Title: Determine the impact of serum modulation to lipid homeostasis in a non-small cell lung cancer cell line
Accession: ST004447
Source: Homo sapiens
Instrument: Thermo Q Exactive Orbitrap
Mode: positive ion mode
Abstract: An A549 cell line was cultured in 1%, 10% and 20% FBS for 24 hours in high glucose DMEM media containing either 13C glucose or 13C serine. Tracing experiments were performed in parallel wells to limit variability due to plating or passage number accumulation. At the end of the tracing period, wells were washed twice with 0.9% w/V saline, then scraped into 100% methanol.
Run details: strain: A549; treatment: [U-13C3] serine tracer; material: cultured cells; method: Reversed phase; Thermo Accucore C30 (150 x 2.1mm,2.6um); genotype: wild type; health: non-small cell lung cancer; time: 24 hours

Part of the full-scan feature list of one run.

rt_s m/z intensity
1409 860.769 9.7e5
1409 540.503 8.3e5
1409 812.763 7.7e5
1410 818.724 2.8e6
1410 872.770 2.6e6
1411 782.722 8.8e5
1423 924.801 1.7e7
1423 929.756 1.7e6
1424 872.770 2.1e6
1425 903.740 8.8e5
1426 898.785 8.8e6
1426 874.785 1.5e7
1427 879.740 1.5e6
1427 853.724 3.8e6
1428 848.769 3.6e7
1429 936.800 1.6e6
1429 869.698 8.2e5
1430 822.754 3.0e7
1430 976.832 6.0e6
1430 827.709 3.2e6
1430 549.487 9.2e5
1433 950.816 1.6e7
1433 796.738 1.1e7
1433 955.771 1.3e6
1433 801.693 1.1e6
1434 929.755 9.0e5
1436 1002.847 7.6e5
1444 893.833 1.2e7
1446 888.801 2.2e6
1449 841.801 2.7e7
1449 862.785 6.4e6
1449 846.756 3.0e6
1450 950.816 2.0e7
1450 840.795 7.6e5
1451 919.848 8.5e6
1451 955.771 1.5e6
1451 836.770 4.4e6
1451 931.771 8.0e5
1452 926.815 1.1e7
1453 924.801 1.5e7
1453 929.756 1.2e6
1454 900.801 5.9e6
1455 810.754 1.8e6
1455 867.817 2.0e7
1455 872.772 2.3e6
1466 914.816 1.1e6
1466 907.771 2.7e6
1467 902.816 3.0e7
1467 952.832 8.4e6
1469 900.800 2.7e6
1469 603.534 1.1e6
1470 881.755 7.7e6
1470 897.729 1.7e6
1470 876.800 9.5e7
1470 926.816 7.0e6
1470 1004.863 1.5e6
1472 577.518 2.9e6
1472 908.804 1.8e6
1473 930.843 7.9e5
1473 850.785 8.7e7
1473 855.740 7.0e6
1473 871.714 1.6e6
1475 978.847 5.6e6
1475 551.503 1.5e6
1477 824.770 2.8e7
1477 829.725 2.5e6
1477 882.789 1.9e6
1481 688.602 2.4e6
1481 369.351 7.6e5
1486 928.834 4.2e6
1488 916.833 1.1e6
1488 838.786 8.9e5
1492 947.880 2.7e6
1493 890.818 4.7e6
1496 714.618 4.0e7
1496 369.351 8.6e6
1496 719.573 5.5e6
1496 978.848 1.3e6
1496 742.649 1.2e6
1496 735.547 1.1e6
1497 864.802 5.0e6
1497 954.848 3.1e6
1500 838.786 1.5e6
1500 952.833 1.2e6
1507 980.864 1.4e6
1510 930.849 8.1e6
1512 1006.879 1.1e6
1514 664.602 1.0e6
1516 925.761 7.9e5
1516 904.833 3.7e7
1517 909.788 3.5e6
1518 605.550 7.6e5
1520 878.817 5.0e7
1520 690.618 1.1e7
1520 883.772 4.9e6
1520 369.351 3.8e6
1520 695.573 1.1e6
1521 899.746 1.1e6
1522 370.354 1.1e6
1525 852.801 2.3e7
1525 857.757 2.2e6
1525 716.634 8.6e6
1525 721.589 9.5e5
1526 910.822 9.7e5
1532 956.864 1.1e6
1534 742.650 8.9e6
1535 747.605 1.1e6
1536 1032.895 9.1e5
1540 918.849 1.1e6
1544 892.834 2.3e6
1544 862.823 1.5e6
1548 836.807 2.6e6
1548 647.647 2.2e6
1550 1263.171 1.0e6
1550 866.817 8.3e5
1551 640.603 5.0e6
1551 645.558 7.6e5
1555 810.791 1.2e6
1556 666.619 8.1e6
1556 369.351 4.8e6
1556 671.573 9.7e5
1558 699.678 5.3e6
1558 958.880 1.9e6
1559 376.395 1.6e6
1561 692.634 2.4e6
1563 932.865 6.2e6
1563 725.693 3.0e6
1566 718.650 3.7e6
1569 906.849 1.2e7
1569 911.804 1.2e6
1574 880.833 9.0e6
1574 885.788 8.3e5
1580 654.618 1.4e6
1581 744.665 1.8e6
1583 1060.926 1.1e6
1586 770.681 6.1e6
1597 1034.910 7.8e5
1601 864.838 9.1e5
1606 675.677 2.8e6
1606 986.911 2.2e6
1606 376.395 1.4e6
1608 1326.277 1.4e6
1608 838.822 1.1e6
1609 668.634 2.3e7
1609 369.351 1.2e7
1609 1319.235 7.8e6
1610 673.589 2.4e6
1610 960.896 4.4e6
1610 1324.188 1.1e6
1612 694.649 1.4e6
1612 622.306 7.6e5
1617 720.665 1.0e6
1621 934.880 2.9e6
1624 642.618 4.7e6
1624 1267.203 2.7e6
1624 647.573 7.5e5
1627 908.865 2.0e6
1627 772.697 1.7e6
1649 1062.941 8.7e5
1654 1014.942 1.7e6
1659 988.927 4.4e6
1668 696.665 1.9e6
1670 369.351 9.6e5
1675 962.911 3.2e6
1682 936.896 1.5e6
1687 670.649 1.2e6
1687 369.351 1.0e6
1702 393.194 1.0e6
1722 1016.958 1.7e6
1729 990.943 3.8e6
1736 964.926 1.7e6
1757 341.108 1.0e6
1758 338.341 2.7e6
1779 1018.973 9.9e5
1789 752.727 1.4e6
1822 569.299 2.2e7
1822 320.170 1.2e7
1822 392.191 5.5e6
1822 524.270 9.0e5
1854 780.759 9.3e5
1891 640.317 4.9e6
1897 641.320 1.4e6
1983 568.296 7.6e7
1983 514.286 2.4e6
1984 223.063 8.8e5
1985 371.101 1.1e6
2008 586.270 7.8e5
2053 239.106 8.5e6
2058 283.070 2.3e6
2058 261.088 2.3e6
2068 255.101 1.2e6
2077 365.105 8.3e5
2088 573.251 6.8e6
2088 397.146 1.6e6
2089 341.099 7.6e5
2091 325.125 4.5e6
2091 589.225 2.1e6
2091 574.254 1.7e6
